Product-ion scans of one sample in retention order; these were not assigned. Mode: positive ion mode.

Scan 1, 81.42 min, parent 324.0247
151.167|2
219.102|3
226.228|3
242.158|3
263.949|100
264.973|42
279.249|2
282.078|3
295.125|2
305.280|16
306.221|14
307.124|11

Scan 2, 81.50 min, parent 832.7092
183.950|100
184.944|11
185.974|6
355.071|5
576.777|3
594.582|3
649.720|2
705.572|3
772.508|3
773.828|3
774.757|2
789.136|2
814.202|2
815.160|7
815.920|4

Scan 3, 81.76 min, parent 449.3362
141.141|14
143.092|6
289.152|7
291.196|22
308.154|8
309.214|8
361.249|9
364.169|7
387.462|8
389.145|49
390.067|7
391.095|46
392.479|7
403.306|13
405.191|14
406.102|15
407.408|10
408.158|9
413.439|14
421.398|8
431.270|100
432.290|32

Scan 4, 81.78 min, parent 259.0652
90.095|6
131.081|5
133.088|5
135.098|4
141.082|6
156.970|8
157.849|5
159.113|7
161.171|6
175.080|9
185.140|11
187.186|7
199.066|19
200.043|6
203.119|8
213.163|14
215.152|9
217.114|55
223.078|10
231.164|11
241.272|100
242.163|11

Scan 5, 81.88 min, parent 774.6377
183.962|100
185.007|3
386.277|3
633.582|5
716.582|2
731.561|13
732.497|3
756.587|9
757.576|3

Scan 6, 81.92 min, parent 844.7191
184.079|100
464.379|7
562.495|4
573.662|3
580.511|2
588.512|4
657.823|2
659.676|23
699.586|3
704.049|4
720.806|5
721.878|3
756.786|5
757.456|2
759.524|2
760.270|2
770.302|3
784.243|3
785.583|16
826.647|28
828.156|4
835.776|9

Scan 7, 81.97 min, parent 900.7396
184.020|79
464.278|10
492.387|8
520.631|13
601.614|64
603.390|37
619.239|6
627.621|9
630.001|7
717.226|9
798.868|7
814.842|8
839.223|12
840.629|9
841.688|96
842.645|15
864.434|9
871.103|14
872.971|7
882.650|56
883.826|100
891.638|15

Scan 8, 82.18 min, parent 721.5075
184.088|100
465.448|6
491.303|7
575.530|3
593.364|4
595.497|8
603.794|6
607.411|6
636.302|7
637.327|5
642.405|4
661.558|15
662.650|4
663.557|4
678.725|5
685.433|6
696.402|5
702.693|8
703.590|27
704.671|21
706.430|4
711.898|6

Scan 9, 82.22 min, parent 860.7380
184.005|100
185.092|26
186.144|4
319.382|3
563.627|9
576.598|4
604.612|6
675.958|8
677.791|4
745.609|5
762.521|4
773.547|11
798.524|4
800.572|4
801.645|4
802.579|5
841.978|11
842.874|30
843.753|11
847.206|6
851.208|6
852.898|5

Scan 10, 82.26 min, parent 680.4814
254.090|9
423.395|13
461.244|13
492.368|20
552.279|14
567.318|15
568.468|27
590.474|10
607.363|13
610.417|17
611.375|24
615.567|23
617.015|37
618.884|17
620.430|43
624.346|55
638.320|14
648.379|15
650.602|25
652.787|11
662.600|100
663.505|32

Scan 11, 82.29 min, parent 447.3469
85.103|11
99.133|10
141.034|71
149.004|5
289.112|100
307.225|22
387.085|4
389.048|3
429.297|5
430.333|3

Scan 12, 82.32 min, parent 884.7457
183.966|100
592.593|2
599.411|2
600.456|2
601.666|2
824.241|4
824.849|3
825.694|5
866.536|5
867.601|4

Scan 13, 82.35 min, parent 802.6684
183.996|100
759.638|6
784.854|6
785.700|2

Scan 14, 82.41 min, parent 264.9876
221.992|7
222.976|100
223.978|47
224.979|14
247.972|4
264.987|80

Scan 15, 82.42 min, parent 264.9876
95.073|6
149.112|9
153.007|8
165.189|8
167.189|7
181.224|25
191.184|7
195.151|4
204.993|16
206.128|10
209.184|7
218.203|8
219.140|12
221.050|9
223.276|15
224.125|5
229.182|12
232.021|8
235.142|8
246.298|32
247.181|100
248.256|15

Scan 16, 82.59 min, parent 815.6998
183.990|59
185.047|5
208.187|2
214.993|2
464.304|2
559.401|3
571.652|2
711.322|3
717.647|5
727.875|3
728.597|3
753.917|3
755.517|3
756.749|3
757.494|5
769.932|3
773.600|3
780.610|4
797.643|27
798.512|13
800.162|2
815.694|100

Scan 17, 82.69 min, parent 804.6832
183.971|100
185.078|5
567.762|2
591.334|3
663.596|5
744.594|2
745.511|3
782.830|2
786.715|4
787.659|8

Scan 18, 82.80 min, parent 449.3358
141.124|11
290.230|23
291.199|9
309.122|10
333.173|7
361.265|9
365.136|6
375.155|8
389.189|76
390.098|9
391.001|40
391.917|6
403.168|13
404.172|11
405.823|22
406.956|9
413.283|10
419.143|6
431.392|100
432.310|36
433.232|12
440.833|8

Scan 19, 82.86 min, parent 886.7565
184.080|100
185.101|33
508.620|5
588.388|7
591.415|6
604.636|11
629.704|9
743.536|6
782.566|8
783.930|5
784.785|6
785.965|7
801.884|6
824.662|7
826.681|25
827.592|9
828.850|5
840.833|7
850.440|5
851.347|6
868.788|18
869.698|31

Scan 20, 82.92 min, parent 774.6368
183.989|100
503.442|2
510.457|4
715.280|2
716.923|3
731.588|20
732.451|2
756.657|6
757.561|8

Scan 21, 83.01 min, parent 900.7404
184.044|86
492.471|7
577.668|7
599.684|12
601.508|33
603.524|15
616.653|7
619.511|8
627.662|6
636.614|6
717.593|6
823.523|6
829.453|6
840.749|15
841.702|96
842.645|15
854.809|6
864.708|8
865.744|7
882.130|6
882.764|26
883.866|100

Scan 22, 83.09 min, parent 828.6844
184.009|100
478.469|2
480.421|3
560.658|2
572.925|2
588.558|5
687.681|6
744.023|3
768.539|8
769.705|19
770.808|2
797.566|3
810.213|3
810.926|6
811.607|9
819.998|3

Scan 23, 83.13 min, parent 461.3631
99.120|9
141.153|18
155.161|9
289.114|30
299.249|6
303.294|18
321.234|6
373.372|8
387.168|6
401.084|38
402.245|9
403.216|22
405.271|7
415.310|7
417.147|15
418.188|6
433.496|7
443.321|100
444.325|47
445.329|14
447.002|6
459.243|8

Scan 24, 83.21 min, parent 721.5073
184.017|100
377.294|7
429.436|8
435.355|7
437.270|7
447.300|7
497.409|9
533.586|7
537.603|12
580.288|7
595.362|8
661.246|22
661.856|6
663.371|9
674.641|7
675.515|8
677.295|13
678.436|8
702.765|15
703.567|34
704.478|11
705.350|7

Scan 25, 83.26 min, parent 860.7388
183.984|100
185.024|24
186.002|6
561.637|4
580.169|2
589.628|3
604.542|4
675.781|3
677.968|3
679.654|3
748.829|3
773.698|4
774.880|3
775.646|3
780.435|4
800.784|8
801.724|9
825.673|3
829.173|3
830.506|3
842.787|13
843.789|10

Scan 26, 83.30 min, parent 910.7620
184.065|45
516.611|6
601.518|9
625.668|12
627.548|14
628.655|14
650.620|9
654.672|7
705.648|6
727.802|26
807.026|8
807.842|10
812.739|8
822.968|12
825.783|36
850.764|43
851.806|70
852.843|100
883.095|7
892.196|31
893.007|22
893.904|10

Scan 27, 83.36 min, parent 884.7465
183.982|100
185.009|3
599.583|4
824.594|3
825.874|2
866.832|6
867.664|2

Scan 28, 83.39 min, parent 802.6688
183.996|100
742.513|3
759.679|4
766.840|3
784.827|10
785.670|5

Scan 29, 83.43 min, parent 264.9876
221.993|8
222.977|100
223.978|50
224.979|16
247.972|4
264.987|81

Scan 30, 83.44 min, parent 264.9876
123.076|4
135.030|4
137.075|5
149.077|4
151.168|5
163.134|6
165.191|10
167.150|4
177.010|13
191.127|14
193.061|5
204.105|6
205.163|15
209.027|6
219.257|24
220.147|5
221.035|7
222.023|8
223.154|29
246.220|27
247.218|100
248.202|17

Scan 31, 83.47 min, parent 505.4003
281.204|3
349.350|3
392.198|3
403.459|4
411.368|4
414.369|3
417.224|3
429.382|3
443.375|3
445.164|23
445.890|3
447.248|6
460.416|4
462.327|3
463.256|6
469.421|4
470.345|5
473.934|2
487.401|70
488.394|22
496.849|20
505.406|100

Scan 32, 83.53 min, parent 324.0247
176.100|2
263.964|100
265.037|54
266.250|3
268.124|2
280.145|2
281.211|4
282.103|3
287.246|3
288.279|2
305.257|15
306.178|16
307.139|8

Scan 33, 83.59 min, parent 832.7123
184.001|100
185.078|8
185.950|3
355.095|2
594.534|3
649.676|4
686.679|3
691.910|3
814.682|8
815.655|3
823.204|3

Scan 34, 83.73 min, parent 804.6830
183.989|100
184.929|7
186.053|3
547.581|2
591.441|7
663.539|3
719.464|2
744.774|4
745.687|5
748.757|3
786.376|7
787.631|11
795.883|5
804.687|34

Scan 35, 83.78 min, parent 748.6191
184.065|100
185.135|10
364.308|6
385.350|3
386.128|3
478.175|3
483.388|4
563.618|3
588.991|3
603.657|2
627.626|2
663.136|4
687.997|8
688.672|5
690.376|4
702.456|2
705.677|8
712.907|3
729.700|3
730.477|23
731.624|17
739.387|8

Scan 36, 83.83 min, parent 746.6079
183.970|100
184.983|2
547.444|8
605.566|15
686.404|4
703.527|5
727.668|3
728.562|5
729.492|8
737.022|2

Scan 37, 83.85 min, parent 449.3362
123.106|8
141.127|10
289.103|11
290.153|23
291.245|22
307.215|9
323.312|7
345.324|10
347.043|6
351.305|7
389.181|53
390.182|9
391.165|42
403.367|9
405.365|10
406.033|9
407.386|11
408.214|7
413.280|8
431.347|100
432.268|27
433.227|6

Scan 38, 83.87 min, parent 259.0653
121.009|8
135.149|7
157.084|16
159.099|12
167.158|7
171.099|16
175.124|16
181.117|9
185.082|43
189.176|7
199.111|80
201.121|17
203.209|15
205.002|7
213.248|22
214.091|13
215.155|37
217.102|92
231.259|22
240.185|26
241.137|90
242.107|100

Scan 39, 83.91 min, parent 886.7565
184.062|100
185.022|27
186.046|7
504.421|9
510.958|4
602.328|4
622.535|4
630.490|8
694.761|4
767.476|7
799.600|6
825.288|4
826.531|20
827.946|8
829.164|4
830.193|4
843.544|9
851.055|8
859.008|6
867.776|8
868.718|45
869.698|22

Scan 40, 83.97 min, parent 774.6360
184.008|100
186.102|2
633.653|3
686.729|2
716.586|2
731.693|9
756.659|9
757.799|3

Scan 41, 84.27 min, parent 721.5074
184.018|100
184.933|4
313.204|6
465.469|11
533.403|5
580.369|4
587.830|4
593.852|4
594.670|8
601.842|6
647.432|4
660.348|7
661.290|23
662.475|4
678.952|4
679.959|7
685.545|5
686.462|4
691.217|8
702.812|14
703.651|22
704.431|6

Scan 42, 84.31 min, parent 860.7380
183.996|100
184.986|22
283.099|2
504.340|3
549.590|3
575.760|4
576.579|3
577.830|5
589.793|3
594.684|4
601.669|2
604.320|8
675.760|7
773.689|7
786.721|3
801.254|10
802.102|3
817.707|3
824.789|4
828.415|3
842.527|12
843.728|14

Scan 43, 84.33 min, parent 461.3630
141.152|9
155.183|7
289.245|18
303.267|8
307.235|5
321.066|5
376.154|5
398.352|5
399.313|4
401.251|19
402.326|4
403.229|11
405.271|5
419.221|7
425.399|8
442.290|4
443.412|34
444.425|25
445.471|7
452.723|3
459.251|7
461.363|100

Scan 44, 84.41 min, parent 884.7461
184.006|100
184.956|2
600.548|2
601.627|4
620.593|2
824.569|3
825.767|4
866.422|7
867.391|2

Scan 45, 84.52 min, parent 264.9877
221.993|8
222.977|100
223.978|52
224.979|17
247.972|4
264.987|77

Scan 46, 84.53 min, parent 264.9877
97.045|4
149.094|9
151.088|5
169.197|7
177.136|4
179.010|5
181.004|21
191.083|5
205.097|18
206.059|6
207.060|17
208.150|8
209.173|6
218.235|9
219.066|11
221.219|8
223.216|5
229.268|21
235.154|5
245.169|5
247.264|100
248.188|11

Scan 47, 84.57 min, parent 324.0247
198.163|3
207.253|4
239.192|3
263.989|100
264.963|51
278.168|4
282.092|2
292.281|3
296.246|2
305.348|16
306.302|16
307.179|3

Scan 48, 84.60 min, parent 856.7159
184.011|100
592.620|2
797.720|7
838.677|5

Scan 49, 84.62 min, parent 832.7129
183.991|100
184.979|15
355.109|4
594.799|2
745.627|3
758.408|2
773.773|5
814.474|7
815.394|4

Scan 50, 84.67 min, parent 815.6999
183.988|53
336.935|4
547.444|4
559.558|8
715.708|4
727.819|4
731.088|7
733.473|6
739.737|5
742.504|5
743.863|3
755.644|12
756.636|8
757.346|8
773.521|4
787.667|5
788.988|3
797.703|42
798.483|16
799.283|4
806.235|4
815.710|100

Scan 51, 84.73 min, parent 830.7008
183.963|100
574.687|2
812.656|3

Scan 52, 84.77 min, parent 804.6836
184.024|100
185.061|3
186.149|4
547.313|3
591.578|5
619.521|2
663.721|2
744.774|2
745.622|9
746.536|3
761.638|5
786.501|13
787.593|8

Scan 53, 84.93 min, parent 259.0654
121.017|13
132.048|8
135.032|9
151.059|11
152.172|7
155.041|7
156.960|10
159.080|16
160.979|9
187.136|11
199.112|49
200.100|11
200.945|10
203.249|8
213.174|18
215.038|14
217.044|41
221.011|11
225.995|8
230.098|16
241.108|100
242.153|25

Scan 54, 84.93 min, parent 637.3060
107.897|2
133.085|2
205.966|2
207.967|3
283.263|5
309.274|4
337.022|7
393.085|18
400.996|3
427.279|3
452.182|2
469.114|3
525.179|39
581.242|100
637.306|11

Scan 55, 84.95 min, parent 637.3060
283.290|3
309.279|3
525.279|5
578.639|5
581.255|100
582.023|5
601.593|3
618.649|3
619.508|10

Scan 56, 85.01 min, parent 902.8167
95.086|2
97.101|2
125.000|2
146.982|4
184.073|100
185.076|15
186.078|3
205.964|2
265.252|2
603.534|17
719.619|2
843.620|2

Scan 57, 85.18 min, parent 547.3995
109.101|2
133.086|7
193.013|14
248.208|2
263.017|6
292.236|2
305.138|100
467.217|4

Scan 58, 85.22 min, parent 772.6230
183.982|100
256.107|2
465.258|3
483.202|2
496.272|4
508.569|3
518.324|2
532.584|2
607.389|2
631.564|11
644.073|2
678.371|2
687.440|2
699.203|4
712.478|9
713.625|18
729.595|13
746.308|2
754.322|7
754.964|19
755.771|2

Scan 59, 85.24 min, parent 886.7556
184.015|100
185.042|11
532.294|4
602.690|5
604.466|6
629.631|7
701.648|4
745.802|4
754.843|4
767.449|4
787.815|4
797.963|5
798.656|6
799.533|9
802.326|4
804.581|4
825.094|5
826.492|21
827.349|4
842.503|5
868.654|39
869.744|18

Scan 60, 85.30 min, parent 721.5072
184.013|100
185.131|10
397.244|6
483.670|8
533.565|9
539.419|6
558.321|8
579.361|6
580.493|6
581.273|7
595.528|13
609.482|9
635.106|8
636.184|9
661.472|27
663.196|9
675.099|7
677.542|6
678.461|6
702.767|13
703.488|50
704.152|13

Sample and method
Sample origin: Homo sapiens
Acquired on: LTQ Orbitrap Velos
This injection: extract: MPLEx chloroform/methanol, organic phase (lipids); strain: Calu-3; material: cultured lung cells, lipid extract; method: lipidomics LC-MS/MS, positive mode, C18 column, LTQ Orbitrap Velos; treatment: pandemic H1N1 influenza virus (Cal04); time: 12 h
Title: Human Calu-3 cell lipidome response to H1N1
